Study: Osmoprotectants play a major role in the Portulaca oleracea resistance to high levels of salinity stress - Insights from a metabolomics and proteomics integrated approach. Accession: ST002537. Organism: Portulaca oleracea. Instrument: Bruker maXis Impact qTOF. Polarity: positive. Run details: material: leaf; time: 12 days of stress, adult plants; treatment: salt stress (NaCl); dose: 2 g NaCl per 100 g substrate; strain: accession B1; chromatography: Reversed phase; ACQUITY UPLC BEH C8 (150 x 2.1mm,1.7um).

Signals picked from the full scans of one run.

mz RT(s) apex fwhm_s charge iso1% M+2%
297.879 516 8.7e2 4 - - -
722.516 516 1.0e3 30 - - -
468.391 517 8.5e2 10 - - -
568.429 517 1.8e3 20 - - -
821.579 517 1.7e3 13 - - -
570.440 517 1.1e3 22 - - -
700.844 518 1.2e3 23 - - -
368.882 518 9.2e2 3 - - -
897.144 518 8.4e2 26 - - -
817.261 518 1.0e3 4 - - -
670.541 518 9.5e2 14 - - -
806.596 519 1.8e3 16 1 82 -
297.242 519 1.0e3 12 - - -
378.900 519 8.8e2 27 - - -
875.303 520 9.6e2 11 - - -
526.432 520 8.0e2 7 - - -
858.695 520 1.7e3 13 - - -
569.433 520 1.7e3 22 - - -
1013.227 520 8.6e2 12 - - -
1464.993 521 8.7e2 14 - - -
984.207 521 8.3e2 3 - - -
785.664 521 1.3e3 17 - - -
790.618 521 1.2e3 15 - - -
851.598 521 9.2e2 8 - - -
751.535 521 8.2e2 3 - - -
800.648 522 1.1e3 30 - - -
913.664 522 9.8e2 7 - - -
723.015 522 1.0e3 3 - - -
835.622 522 9.8e2 6 - - -
648.608 523 1.9e3 11 - - -
836.613 523 1.2e3 10 - - -
406.330 523 8.6e2 8 - - -
681.494 523 8.5e2 13 - - -
377.326 523 8.3e2 4 - - -
669.537 523 2.0e3 11 - - -
360.324 523 9.2e2 8 - - -
758.221 523 8.4e2 25 - - -
649.610 524 1.9e3 7 - - -
830.665 524 1.4e3 11 1 75 -
896.643 524 8.6e2 17 - - -
417.264 524 8.6e2 7 - - -
1012.726 524 8.3e2 8 - - -
648.608 524 1.9e3 11 - - -
653.563 524 1.6e3 11 - - -
983.705 524 9.0e2 23 - - -
859.699 525 1.2e3 26 - - -
810.079 525 1.0e3 26 - - -
430.913 526 1.2e3 19 - - -
353.268 526 8.9e2 9 - - -
923.012 526 1.2e3 105 - - -
471.796 527 1.4e3 18 - - -
838.599 527 9.6e2 15 - - -
297.879 527 8.6e2 3 - - -
758.886 527 9.1e2 23 - - -
482.405 528 1.1e3 24 - - -
797.245 528 1.0e3 9 - - -
854.675 528 1.0e3 4 - - -
345.137 528 9.6e2 5 - - -
933.010 528 8.5e2 12 - - -
752.037 529 1.2e3 15 - - -
954.685 529 1.0e3 72 - - -
836.276 529 8.9e2 2 - - -
526.431 529 8.4e2 4 - - -
409.383 530 1.3e3 20 - - -
888.570 530 9.6e2 15 - - -
700.845 530 8.2e2 6 - - -
424.896 530 1.2e3 50 - - -
860.648 531 1.0e3 11 - - -
867.620 531 8.3e2 14 - - -
785.659 531 8.2e2 4 - - -
765.621 532 1.2e3 25 - - -
984.205 532 9.6e2 16 - - -
836.609 532 9.1e2 5 - - -
854.687 533 1.0e3 9 - - -
693.494 533 9.7e2 4 - - -
473.826 533 9.6e2 5 - - -
299.259 533 8.5e2 6 - - -
297.243 533 8.5e2 8 - - -
875.621 533 1.2e3 16 1 83 -
306.895 533 8.6e2 6 - - -
868.122 534 9.8e2 14 - - -
842.664 534 2.2e3 6 - - -
780.558 534 1.0e3 14 - - -
758.551 534 8.6e2 6 - - -
766.627 535 1.2e3 23 1 61 -
324.153 535 1.1e3 36 - - -
549.407 535 9.9e2 29 - - -
523.864 535 1.0e3 16 - - -
700.508 535 9.4e2 9 - - -
345.139 536 8.5e2 5 - - -
681.163 536 8.1e2 2 - - -
353.267 536 8.0e2 11 - - -
843.669 537 1.1e3 13 - - -
406.330 537 9.6e2 8 - - -
489.806 537 1.1e3 13 - - -
354.284 537 9.2e2 15 - - -
664.464 537 8.6e2 20 - - -
925.663 538 1.2e3 48 - - -
295.299 538 9.0e2 4 - - -
751.535 538 8.0e2 3 - - -
809.579 538 8.5e2 43 - - -
308.195 538 8.0e2 3 - - -
719.856 539 1.2e3 10 - - -
839.102 539 9.8e2 20 - - -
700.844 539 9.7e2 6 - - -
509.849 539 8.9e2 24 - - -
473.830 539 8.7e2 10 - - -
345.134 541 1.0e3 17 - - -
896.710 542 1.7e3 20 - - -
897.143 542 1.0e3 161 - - -
823.625 542 9.0e2 12 - - -
797.915 542 8.2e2 9 - - -
1012.724 543 1.0e3 15 - - -
758.222 543 9.5e2 10 - - -
855.286 543 8.4e2 10 - - -
526.429 543 9.1e2 2 - - -
867.622 543 8.5e2 12 - - -
913.662 543 8.4e2 4 - - -
610.526 544 1.5e3 13 - - -
495.832 544 8.3e2 2 - - -
308.194 544 8.2e2 3 - - -
593.554 544 1.5e3 13 - - -
306.893 544 1.1e3 7 - - -
855.622 544 9.8e2 26 - - -
371.226 544 9.2e2 6 - - -
752.037 544 9.0e2 4 - - -
315.157 544 8.9e2 9 - - -
822.622 545 1.0e3 13 - - -
886.718 545 9.2e2 19 - - -
897.715 546 1.3e3 18 - - -
300.930 546 9.6e2 5 - - -
983.705 546 9.2e2 30 2 110 -
299.873 546 8.3e2 4 - - -
894.316 546 8.1e2 19 - - -
347.368 547 1.3e3 14 - - -
781.059 547 8.0e2 26 - - -
553.562 547 1.2e3 11 - - -
868.123 547 8.8e2 8 - - -
838.599 548 1.2e3 29 - - -
762.601 549 8.8e2 13 - - -
430.913 549 8.5e2 5 - - -
306.895 549 8.0e2 4 - - -
759.221 550 1.4e3 37 - - -
830.663 550 1.3e3 15 - - -
758.554 550 9.6e2 9 - - -
378.899 550 8.2e2 4 - - -
885.715 551 2.1e3 17 - - -
461.363 551 1.1e3 48 - - -
495.832 551 9.1e2 13 - - -
531.853 551 8.6e2 3 - - -
664.467 551 8.2e2 14 - - -
749.617 551 2.1e3 29 - - -
874.633 551 9.2e2 10 - - -
739.203 551 8.9e2 6 - - -
719.856 551 8.3e2 6 3 101 -
436.279 552 1.6e3 23 - - -
308.194 552 9.3e2 3 - - -
831.669 552 8.1e2 7 - - -
723.018 552 8.0e2 5 - - -
489.805 553 1.0e3 5 - - -
835.938 553 9.1e2 5 - - -
817.263 553 9.7e2 2 - - -
482.405 554 1.2e3 14 - - -
764.632 554 9.8e2 34 - - -
363.312 554 9.2e2 4 - - -
874.969 554 9.0e2 10 - - -
367.114 554 8.6e2 2 - - -
758.222 554 8.7e2 22 - - -
954.684 554 8.3e2 7 - - -
550.629 555 9.4e2 16 - - -
526.432 555 9.1e2 6 - - -
931.595 555 1.5e3 16 - - -
388.255 555 1.2e3 44 - - -
378.901 555 9.1e2 8 - - -
766.627 556 1.1e3 18 - - -
739.203 556 8.7e2 4 - - -
438.380 556 8.5e2 8 - - -
369.351 556 8.3e2 3 - - -
700.510 556 9.3e2 14 - - -
468.389 556 8.7e2 13 - - -
1051.821 556 8.6e2 7 - - -
894.652 557 1.0e3 2 - - -
810.080 557 8.4e2 6 - - -
324.152 557 1.1e3 16 - - -
777.897 557 1.1e3 15 - - -
758.553 557 1.0e3 30 - - -
925.663 558 1.2e3 12 - - -
762.601 558 8.5e2 6 - - -
932.599 559 1.3e3 11 - - -
453.785 559 9.7e2 9 - - -
839.102 559 8.4e2 9 - - -
722.516 560 1.0e3 26 - - -
489.807 561 1.5e3 27 - - -
486.307 561 1.1e3 62 - - -
752.039 561 1.0e3 9 - - -
785.657 561 1.0e3 16 - - -
983.705 561 9.2e2 30 - - -
549.406 561 8.2e2 16 - - -
1012.725 562 1.1e3 10 - - -
797.914 562 1.0e3 2 - - -
816.929 562 9.3e2 25 - - -
398.386 562 9.8e2 15 - - -
954.685 562 8.2e2 9 - - -
720.191 563 1.1e3 60 - - -
643.567 563 9.9e2 13 - - -
531.853 563 8.2e2 8 - - -
971.706 563 8.2e2 9 - - -
894.315 563 8.0e2 7 - - -
700.844 563 1.2e3 24 - - -
780.557 563 1.0e3 28 - - -
797.246 563 8.2e2 5 - - -
372.320 564 1.2e3 57 - - -
297.878 564 1.0e3 17 - - -
836.609 564 9.3e2 6 - - -
297.242 564 8.7e2 13 - - -
875.302 565 9.6e2 7 - - -
1521.973 565 8.3e2 13 - - -
482.406 566 1.1e3 19 - - -
904.831 566 9.6e2 9 - - -
1100.287 566 8.0e2 8 - - -
306.894 566 9.2e2 26 - - -
868.121 567 1.1e3 10 - - -
926.163 567 9.6e2 15 - - -
797.577 567 8.0e2 3 - - -
758.885 567 1.2e3 42 - - -
681.496 568 1.2e3 5 - - -
300.930 568 9.6e2 3 - - -
699.599 569 8.4e2 12 - - -
654.567 569 9.6e2 10 - - -
306.894 569 9.2e2 26 - - -
623.032 569 8.6e2 6 - - -
300.895 570 1.6e3 4 - - -
463.391 570 2.1e3 12 - - -
345.136 570 1.0e3 2 - - -
501.462 570 9.0e2 3 - - -
426.440 571 1.7e3 14 - - -
836.274 571 1.2e3 5 - - -
669.538 571 2.0e3 16 1 67 -
299.259 571 1.0e3 5 - - -
839.101 571 9.1e2 8 - - -
664.466 572 8.8e2 37 - - -
954.684 572 1.0e3 4 - - -
781.057 572 9.2e2 12 - - -
464.395 572 8.9e2 4 - - -
797.916 573 9.7e2 12 - - -
453.785 574 8.4e2 4 - - -
766.626 574 1.1e3 5 - - -
491.838 575 1.5e3 17 - - -
925.662 575 1.1e3 17 - - -
505.854 575 1.6e3 20 - - -
874.969 575 1.3e3 17 - - -
838.598 575 9.7e2 16 - - -
816.927 575 8.2e2 11 - - -
470.333 576 1.4e3 14 - - -
780.557 576 1.0e3 32 - - -
395.367 576 9.6e2 45 - - -
297.241 576 8.0e2 6 - - -
367.113 576 8.5e2 12 - - -
661.814 577 8.0e2 12 - - -
653.563 577 1.4e3 17 - - -
954.684 577 1.1e3 10 - - -
868.122 578 9.3e2 13 - - -
700.509 578 8.5e2 7 - - -
894.317 579 1.0e3 34 - - -
809.578 579 9.5e2 5 - - -
751.538 579 9.0e2 15 - - -
903.562 580 1.4e3 14 - - -
438.380 580 1.1e3 14 - - -
344.228 580 1.1e3 67 - - -
955.184 580 9.5e2 3 - - -
896.642 580 9.0e2 12 - - -
609.538 581 1.0e3 11 - - -
353.267 581 9.6e2 16 - - -
855.955 581 9.1e2 7 - - -
716.571 581 8.0e2 5 - - -
884.545 581 2.2e3 15 - - -
889.568 582 2.2e3 16 - - -
1583.142 582 1.2e3 18 - - -
797.580 582 1.2e3 6 - - -
642.803 582 1.0e3 5 - - -
904.566 582 1.0e3 15 - - -
816.926 582 8.4e2 5 3 89 -
926.164 583 1.1e3 23 - - -
433.332 583 1.1e3 38 - - -
857.684 583 1.2e3 13 - - -
306.894 583 9.9e2 5 - - -
588.609 584 1.3e3 10 - - -
1582.137 584 1.1e3 18 - - -
1013.730 584 8.4e2 5 - - -
341.306 585 8.2e2 8 - - -
856.680 585 1.8e3 15 - - -
523.867 585 1.0e3 2 - - -
313.274 585 9.6e2 4 - - -
662.151 585 8.4e2 6 - - -
739.203 586 9.9e2 6 - - -
839.101 586 8.5e2 8 - - -
461.363 587 1.0e3 38 - - -
430.913 587 9.9e2 10 - - -
378.900 587 8.6e2 20 - - -
719.856 587 1.2e3 12 - - -
482.405 587 1.1e3 114 - - -
526.431 587 9.3e2 6 - - -
473.828 587 8.4e2 9 - - -
925.662 588 9.5e2 16 - - -
1012.728 588 8.7e2 9 - - -
620.577 588 1.7e3 16 - - -
324.153 588 1.1e3 19 - - -
781.061 589 9.4e2 3 - - -
377.326 589 8.2e2 8 - - -
955.185 589 1.1e3 8 - - -
397.271 589 1.1e3 11 - - -
388.255 590 1.1e3 66 - - -
739.537 590 9.4e2 3 3 80 -
315.156 590 9.1e2 17 - - -
398.387 590 2.2e3 60 - - -
489.806 590 1.4e3 7 - - -
681.494 590 8.8e2 20 - - -
723.020 590 8.3e2 3 - - -
621.580 591 1.0e3 15 - - -
506.854 591 8.4e2 5 - - -
523.864 591 1.2e3 31 - - -
297.242 591 1.2e3 5 - - -
778.568 591 8.6e2 9 - - -
838.599 592 1.1e3 3 - - -
693.493 592 8.3e2 3 - - -
778.233 592 1.4e3 66 - - -
836.274 592 1.2e3 2 - - -
877.634 593 8.7e2 10 - - -
861.659 594 9.6e2 9 - - -
809.578 594 8.9e2 10 - - -
430.913 594 8.6e2 8 - - -
727.580 595 9.4e2 8 - - -
719.854 595 8.4e2 3 - - -
378.901 596 8.8e2 7 - - -
836.275 596 8.5e2 7 3 85 -
694.641 597 1.5e3 62 - - -
720.525 597 1.3e3 19 - - -
345.136 597 1.1e3 13 - - -
758.552 597 1.1e3 17 3 90 -
855.956 597 1.0e3 6 - - -
839.103 597 9.6e2 3 - - -
751.536 598 1.0e3 15 - - -
468.390 599 8.3e2 12 - - -
809.579 599 8.0e2 7 - - -
699.597 600 1.5e3 26 - - -
739.874 600 1.1e3 9 - - -
781.060 601 8.8e2 14 - - -
371.227 601 8.7e2 11 - - -
954.684 601 8.8e2 20 - - -
758.221 601 8.7e2 18 - - -
925.517 602 8.1e2 3 - - -
359.315 602 9.0e2 11 - - -
778.234 603 8.8e2 9 - - -
896.642 604 1.0e3 6 - - -
300.896 604 1.0e3 36 - - -
868.123 604 8.6e2 9 - - -
719.856 604 8.4e2 8 - - -
900.735 605 1.2e3 30 - - -
700.603 605 1.4e3 12 - - -
681.496 605 8.6e2 8 - - -
682.568 606 1.1e3 9 - - -
297.879 606 1.0e3 8 - - -
1100.289 606 8.6e2 4 - - -
489.807 606 2.0e3 4 - - -
1521.972 606 1.1e3 24 - - -
433.332 606 9.0e2 17 - - -
855.623 607 8.5e2 20 - - -
297.242 607 9.6e2 4 - - -
395.368 607 8.3e2 6 - - -
721.531 608 1.7e3 16 1 56 -
700.843 608 8.0e2 20 - - -
739.538 609 9.7e2 15 - - -
836.276 609 9.1e2 6 - - -
758.223 609 8.8e2 5 - - -
716.569 609 1.2e3 51 - - -
1003.753 609 1.1e3 25 1 74 -
804.577 609 9.0e2 4 - - -
300.931 609 8.8e2 5 - - -
345.135 611 1.1e3 45 - - -
664.465 611 9.9e2 41 - - -
809.579 611 8.3e2 6 2 115 -
719.857 611 8.1e2 9 - - -
983.826 612 1.1e3 34 - - -
486.307 612 8.1e2 7 - - -
693.492 612 8.0e2 5 - - -
513.844 614 1.3e3 3 - - -
379.014 614 1.1e3 3 - - -
897.644 614 9.0e2 7 - - -
306.895 614 8.8e2 3 - - -
867.620 614 1.0e3 62 - - -
797.580 614 9.6e2 4 - - -
780.557 614 9.6e2 17 - - -
982.823 615 1.6e3 31 - - -
987.777 615 9.8e2 22 - - -
549.407 615 9.4e2 54 - - -
681.495 615 1.0e3 18 - - -
378.902 616 9.5e2 9 - - -
838.599 616 9.4e2 10 - - -
461.363 616 8.7e2 49 - - -
816.595 616 8.3e2 15 3 123 -
